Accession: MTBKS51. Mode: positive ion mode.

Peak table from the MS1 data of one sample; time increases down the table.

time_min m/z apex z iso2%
14.08 464.417 3.7e1 - -
14.08 377.322 3.3e1 - -
14.09 426.400 3.3e1 - -
14.10 540.439 3.9e1 - -
14.10 628.511 3.4e1 - -
14.10 165.988 3.2e1 - -
14.11 144.984 3.2e1 - -
14.12 702.540 1.1e2 1 -
14.12 790.594 6.2e1 1 -
14.13 394.345 3.9e1 - -
14.14 438.394 9.7e1 - -
14.14 496.422 6.1e1 - -
14.14 527.443 5.4e1 - -
14.14 498.406 4.5e1 - -
14.15 412.394 3.0e1 - -
14.15 597.457 3.0e1 - -
14.16 223.989 7.8e1 - -
14.16 440.360 6.1e1 - -
14.16 396.341 4.4e1 - -
14.16 542.441 3.2e1 - -
14.16 182.964 9.7e1 - -
14.16 410.353 6.5e1 - -
14.16 512.414 4.2e1 - -
14.16 540.452 3.8e1 - -
14.17 452.409 9.3e1 1 -
14.17 141.984 6.7e1 - -
14.17 615.486 5.1e1 - -
14.17 662.231 4.6e1 - -
14.17 747.580 3.8e1 - -
14.17 487.366 3.4e1 - -
14.17 245.888 3.2e1 - -
14.19 498.398 5.1e1 - -
14.19 540.446 3.9e1 - -
14.19 483.409 3.5e1 - -
14.19 174.959 3.1e1 - -
14.20 490.441 3.1e1 - -
14.21 158.963 3.0e1 - -
14.21 572.448 5.1e1 - -
14.21 465.398 4.7e1 - -
14.21 628.501 3.7e1 - -
14.22 113.967 3.2e1 - -
14.23 482.410 9.5e1 - -
14.23 356.389 5.3e1 1 -
14.23 426.407 3.9e1 - -
14.23 440.424 3.8e1 - -
14.24 526.434 1.2e2 - -
14.24 661.231 1.1e2 - -
14.24 529.435 5.1e1 - -
14.24 243.888 5.1e1 - -
14.24 659.519 5.1e1 - -
14.24 145.956 3.6e1 - -
14.25 439.400 3.8e1 - -
14.26 678.259 5.5e1 1 -
14.26 151.953 3.5e1 - -
14.27 662.238 4.1e1 - -
14.27 436.394 3.9e1 - -
14.27 424.372 5.5e1 - -
14.28 496.430 5.3e1 - -
14.29 284.912 4.6e1 - -
14.30 182.962 8.9e1 - -
14.30 141.985 6.7e1 - -
14.30 498.408 4.7e1 - -
14.30 462.409 3.9e1 - -
14.31 377.326 4.4e1 - -
14.31 716.550 4.1e1 - -
14.31 703.553 3.3e1 - -
14.32 572.445 5.0e1 - -
14.32 145.958 3.1e1 - -
14.33 476.419 4.7e1 - -
14.33 453.414 4.5e1 - -
14.33 102.128 4.2e1 - -
14.34 141.981 9.3e1 - -
14.34 421.352 4.3e1 - -
14.35 438.390 1.0e2 - -
14.35 410.362 5.5e1 - -
14.35 529.441 4.4e1 - -
14.35 380.334 3.3e1 - -
14.36 512.417 4.5e1 - -
14.36 445.320 3.3e1 - -
14.36 401.286 3.0e1 - -
14.37 452.409 9.4e1 - -
14.37 540.449 5.8e1 - -
14.37 443.332 4.5e1 - -
14.37 439.400 3.9e1 - -
14.37 144.981 3.4e1 - -
14.37 408.367 6.4e1 - -
14.37 450.406 6.0e1 - -
14.37 746.569 6.0e1 - -
14.37 165.988 4.3e1 - -
14.37 540.438 3.8e1 - -
14.37 616.477 3.6e1 - -
14.38 487.374 3.6e1 - -
14.38 421.358 3.4e1 - -
14.39 440.420 3.8e1 - -
14.39 487.364 3.7e1 - -
14.40 186.981 7.3e1 - -
14.40 427.385 4.9e1 - -
14.40 379.306 3.8e1 - -
14.42 476.421 4.8e1 - -
14.43 140.999 6.4e1 - -
